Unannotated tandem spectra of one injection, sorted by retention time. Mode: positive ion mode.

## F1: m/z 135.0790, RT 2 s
**WEAK (≤ 4 %)** 56.0375,83.0242,95.0609,107.0856
**MEDIUM (4–15 %)** 84.0320
**VERY STRONG (> 50 %)** 93.0448,94.0526,135.0792

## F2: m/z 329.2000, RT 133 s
**STRONG (15–50 %)** 59.0496,95.0492,107.0856,123.0803,125.0962,133.0860,167.0333,229.0743,243.0906,279.1696,285.1014,293.1820,305.0904
**VERY STRONG (> 50 %)** 89.0598,99.0439,109.0649,219.1497,231.0536,251.1759,261.1593,287.0791,311.1976

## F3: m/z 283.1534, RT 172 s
**STRONG (15–50 %)** 70.0655,71.0495,81.0700,93.0700,95.0491,95.0855,97.0649,99.0442,101.0598,107.0856,109.0649,111.0440,111.0805,119.0856,123.0805,163.1120,181.1224,191.1067,247.1330,247.1693,265.1433
**VERY STRONG (> 50 %)** 283.1521

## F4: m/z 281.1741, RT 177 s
**MEDIUM (4–15 %)** 71.0495,93.0700,95.0492,95.0855,107.0855,109.0649,109.1011,119.0856,123.0805,133.0647,135.0802,137.0961,147.0806
**STRONG (15–50 %)** 99.0441,107.0493,141.0546,165.0912,183.1017,187.1119,262.1795,263.1631
**VERY STRONG (> 50 %)** 281.1716

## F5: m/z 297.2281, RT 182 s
**MEDIUM (4–15 %)** 297.2278
**VERY STRONG (> 50 %)** 70.0654,112.0869

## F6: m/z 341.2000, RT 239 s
**VERY STRONG (> 50 %)** 81.0702,93.0701,95.0492,95.0857,97.0649,99.0442,99.0804,107.0856,111.0806,121.1012,123.0806,125.0598,125.0963,135.0808,135.1170,153.0912,167.1068,217.1433,221.1175,287.1642,301.0960,305.1745

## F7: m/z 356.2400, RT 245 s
**MEDIUM (4–15 %)** 67.0546,135.0809,149.0964
**STRONG (15–50 %)** 81.0700,93.0701,95.0493,95.0858,99.0442,99.0805,107.0855,109.0649,109.1014,111.0808,119.0857,121.1012,123.0808,125.0961,155.1068,184.1330,328.2478,338.2333
**VERY STRONG (> 50 %)** 356.2439

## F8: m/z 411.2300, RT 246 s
**MEDIUM (4–15 %)** 81.0701,83.0494,85.0650,93.0700,95.0856,99.0443,107.0857,109.0648,109.1014,119.0855,121.1011,123.0803,127.0757,127.1119,155.1067,163.1118,165.0912,183.1017,205.1224,223.1324
**STRONG (15–50 %)** 125.0962
**VERY STRONG (> 50 %)** 411.2349

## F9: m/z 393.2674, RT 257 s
**STRONG (15–50 %)** 71.0496,97.0649,99.0806,109.1013,150.0266,165.0913
**VERY STRONG (> 50 %)** 81.0701,85.0650,93.0702,95.0856,96.0445,99.0442,107.0857,109.0649,121.1013,123.0805,125.0961,127.1118,149.0235,149.0961,163.1120,393.2668

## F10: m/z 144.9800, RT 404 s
**MEDIUM (4–15 %)** 103.9556,144.9821
**STRONG (15–50 %)** 62.9295
**VERY STRONG (> 50 %)** 121.9661

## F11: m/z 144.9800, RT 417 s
**MEDIUM (4–15 %)** 103.9556,144.9823
**STRONG (15–50 %)** 62.9295
**VERY STRONG (> 50 %)** 121.9662

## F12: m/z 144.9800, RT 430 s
**MEDIUM (4–15 %)** 103.9556,144.9822
**STRONG (15–50 %)** 62.9295
**VERY STRONG (> 50 %)** 121.9662

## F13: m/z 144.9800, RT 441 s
**MEDIUM (4–15 %)** 103.9556,144.9822
**STRONG (15–50 %)** 62.9295
**VERY STRONG (> 50 %)** 121.9662

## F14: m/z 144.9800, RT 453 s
**MEDIUM (4–15 %)** 103.9556,144.9822
**STRONG (15–50 %)** 62.9295
**VERY STRONG (> 50 %)** 121.9662

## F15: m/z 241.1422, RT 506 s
**MEDIUM (4–15 %)** 71.0494,81.0701,83.0857,89.0598,93.0700,95.0851,97.0650,99.0441,99.0807,119.0852,123.0807,125.0961,135.0805,135.1167,152.8286,165.0913,194.9436,195.1221,205.1226,217.9599,223.1335
**VERY STRONG (> 50 %)** 241.1406

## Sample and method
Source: Homo sapiens
MS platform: Q Exactive
Material: anal region
Extract: ethanol-water (9:1)
Clinical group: healthy
Method: C18 positive ESI, Q Exactive
Data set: Amerindians UrbanizationGradient
